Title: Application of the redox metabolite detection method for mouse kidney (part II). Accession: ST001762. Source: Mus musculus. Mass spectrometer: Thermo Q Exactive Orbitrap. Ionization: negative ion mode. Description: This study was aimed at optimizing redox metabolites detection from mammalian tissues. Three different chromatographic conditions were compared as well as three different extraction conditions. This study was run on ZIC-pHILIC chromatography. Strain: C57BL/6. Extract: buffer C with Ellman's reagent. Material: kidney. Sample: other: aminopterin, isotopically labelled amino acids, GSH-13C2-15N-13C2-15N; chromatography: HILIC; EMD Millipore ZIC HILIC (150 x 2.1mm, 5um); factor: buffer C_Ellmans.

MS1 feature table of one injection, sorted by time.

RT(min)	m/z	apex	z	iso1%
4.94	337.012	1.5e5	-	-
4.94	250.145	9.8e4	-	-
4.96	112.023	7.4e5	-	-
4.96	794.940	2.5e5	-	-
4.96	275.001	2.0e5	-	-
4.96	171.015	1.9e5	-	-
4.96	88.004	1.8e5	-	-
4.96	87.009	1.8e5	-	-
4.96	218.104	1.8e5	-	-
4.96	228.205	1.6e5	-	-
4.96	395.174	1.5e5	-	-
4.96	372.957	1.4e5	-	-
4.96	487.132	1.3e5	-	-
4.96	105.936	1.3e5	-	-
4.96	367.006	1.2e5	-	-
4.98	380.987	7.4e5	-	-
4.98	123.015	3.6e5	-	-
4.98	183.000	2.7e5	-	-
4.98	115.040	2.6e5	-	-
4.98	531.943	2.3e5	-	-
4.98	137.941	2.0e5	-	-
4.98	309.984	1.6e5	-	-
4.98	175.010	1.6e5	-	-
5.01	220.179	5.9e5	-	-
5.01	814.922	1.8e5	-	-
5.01	137.036	1.6e5	-	-
5.01	277.995	1.2e5	-	-
5.01	324.094	1.1e5	-	-
5.01	262.153	1.0e5	-	-
5.01	245.981	9.8e4	-	-
5.03	257.963	3.3e5	-	-
5.03	182.995	3.1e5	-	-
5.03	201.021	1.7e5	-	-
5.03	183.988	1.4e5	-	-
5.03	381.990	1.2e5	-	-
5.03	239.060	1.1e5	-	-
5.03	250.153	9.7e4	-	-
5.03	395.058	8.6e4	-	-
5.03	261.990	7.6e4	-	-
5.05	306.058	1.3e5	-	-
5.06	91.022	8.7e5	-	-
5.06	154.087	2.8e5	-	-
5.06	114.936	2.4e5	-	-
5.06	336.073	2.3e5	-	-
5.06	174.002	1.7e5	-	-
5.06	235.170	1.7e5	-	-
5.06	123.986	1.6e5	-	-
5.06	233.986	1.6e5	-	-
5.06	394.908	1.4e5	-	-
5.06	169.087	1.3e5	-	-
5.06	168.984	1.1e5	-	-
5.06	255.044	9.4e4	-	-
5.08	395.008	1.8e5	-	-
5.08	267.233	1.0e5	-	-
5.08	177.092	3.4e5	-	-
5.08	170.010	2.5e5	-	-
5.08	217.986	1.7e5	-	-
5.08	287.923	1.6e5	-	-
5.08	124.987	1.5e5	-	-
5.08	228.205	1.4e5	-	-
5.08	576.917	1.1e5	-	-
5.08	394.915	1.1e5	-	-
5.08	229.011	9.2e4	-	-
5.11	121.030	6.7e5	-	-
5.11	254.698	3.0e5	-	-
5.11	151.040	2.8e5	-	-
5.11	129.056	2.0e5	-	-
5.11	199.991	1.5e5	-	-
5.11	245.030	1.4e5	-	-
5.11	258.004	1.3e5	-	-
5.11	481.972	1.0e5	-	-
5.11	625.951	9.7e4	-	-
5.11	396.934	9.5e4	-	-
5.11	227.072	8.1e4	-	-
5.13	185.112	3.1e5	-	-
5.13	794.939	2.7e5	-	-
5.13	328.045	1.7e5	-	-
5.13	344.036	1.2e5	-	-
5.13	250.145	1.1e5	-	-
5.13	300.038	9.8e4	-	-
5.13	395.037	9.3e4	-	-
5.13	661.121	8.8e4	-	-
5.15	233.155	2.3e5	-	-
5.15	135.945	3.9e5	-	-
5.15	93.035	2.8e5	-	-
5.15	128.997	2.3e5	-	-
5.15	80.965	2.0e5	-	-
5.15	228.979	1.6e5	-	-
5.15	108.004	1.5e5	-	-
5.15	171.066	1.2e5	-	-
5.15	382.983	1.1e5	-	-
5.15	116.934	1.1e5	-	-
5.15	277.943	1.1e5	-	-
5.15	241.145	7.6e4	-	-
5.18	336.020	2.6e5	-	-
5.18	146.046	2.0e5	-	-
5.18	381.990	1.8e5	-	-
5.18	112.985	1.2e5	-	-
5.18	284.268	1.1e5	-	-
5.18	326.188	9.9e4	-	-
5.20	395.940	6.9e4	-	-
5.20	168.082	3.8e5	-	-
5.20	834.905	2.4e5	-	-
5.20	472.942	2.2e5	-	-
5.20	98.490	2.1e5	-	-
5.20	89.002	1.6e5	-	-
5.20	131.035	1.2e5	-	-
5.20	185.155	9.7e4	-	-
5.20	226.008	8.8e4	-	-
5.20	231.013	8.8e4	-	-
5.20	261.996	8.2e4	-	-
5.20	259.970	7.6e4	-	-
5.23	197.006	2.2e5	-	-
5.23	239.140	1.5e5	-	-
5.23	297.048	1.3e5	-	-
5.23	262.153	1.1e5	-	-
5.23	89.034	1.1e5	-	-
5.23	256.974	1.0e5	-	-
5.23	225.034	8.7e4	-	-
5.25	182.964	7.8e5	-	-
5.25	205.160	2.2e5	-	-
5.25	382.983	1.0e5	-	-
5.25	263.041	9.2e4	-	-
5.25	235.121	8.4e4	-	-
5.25	293.997	8.0e4	-	-
5.28	91.029	8.7e5	-	-
5.28	199.038	6.8e5	-	-
5.28	136.028	3.1e5	-	-
5.28	360.072	2.4e5	-	-
5.28	168.008	2.3e5	-	-
5.28	814.922	1.8e5	-	-
5.28	86.000	1.3e5	-	-
5.28	199.991	1.1e5	-	-
5.28	239.060	8.7e4	-	-
5.28	351.959	8.5e4	-	-
5.28	175.018	8.2e4	-	-
5.28	242.221	8.1e4	-	-
5.28	250.153	7.5e4	-	-
5.30	139.989	5.6e5	-	-
5.30	574.968	2.3e5	-	-
5.30	235.082	1.4e5	-	-
5.30	306.967	1.4e5	-	-
5.30	315.034	1.0e5	-	-
5.30	344.036	9.5e4	-	-
5.30	346.057	7.0e4	-	-
5.30	301.012	6.7e4	-	-
5.30	223.134	6.6e4	-	-
5.32	337.013	1.9e5	-	-
5.32	297.153	1.7e5	-	-
5.32	243.062	1.3e5	-	-
5.32	289.037	1.2e5	-	-
5.32	227.072	9.4e4	-	-
5.32	72.970	8.5e4	-	-
5.32	261.996	8.2e4	-	-
5.34	293.052	2.5e5	-	-
5.35	394.931	3.4e5	-	-
5.35	417.951	3.1e5	-	-
5.35	217.035	2.2e5	-	-
5.35	585.980	2.1e5	-	-
5.35	395.008	1.7e5	-	-
5.35	158.017	1.3e5	-	-
5.35	277.995	9.2e4	-	-
5.35	399.236	8.3e4	-	-
5.35	372.970	8.1e4	-	-
5.35	289.921	8.0e4	-	-
5.35	395.030	6.9e4	-	-
5.37	245.048	2.6e5	-	-
5.37	583.015	1.6e5	-	-
5.37	250.145	1.3e5	-	-
5.37	395.015	9.8e4	-	-
5.37	254.221	9.6e4	-	-
5.37	582.019	8.3e4	-	-
5.40	584.977	3.8e5	-	-
5.40	595.011	1.6e5	-	-
5.40	112.986	1.2e5	-	-
5.40	394.909	9.4e4	-	-
5.40	116.935	8.7e4	-	-
5.42	103.015	7.7e5	-	-
5.42	115.076	6.9e5	-	-
5.42	188.045	1.9e5	-	-
5.42	587.996	1.4e5	-	-
5.42	96.970	1.2e5	-	-
5.42	115.021	1.2e5	-	-
5.42	395.174	7.8e4	-	-
5.42	244.051	6.5e4	-	-
5.45	153.992	4.3e5	-	-
5.45	197.977	2.2e5	-	-
5.45	99.009	1.7e5	-	-
5.45	143.071	1.5e5	-	-
5.45	134.047	1.5e5	-	-
5.45	144.111	1.2e5	-	-
5.45	89.034	1.0e5	-	-
5.45	118.041	9.9e4	-	-
5.45	267.233	8.8e4	-	-
5.45	155.108	7.6e4	-	-
5.45	352.971	7.0e4	-	-
5.47	186.046	6.4e5	-	-
5.47	269.249	1.6e5	-	-
5.47	343.968	1.5e5	-	-
5.47	344.036	9.7e4	-	-
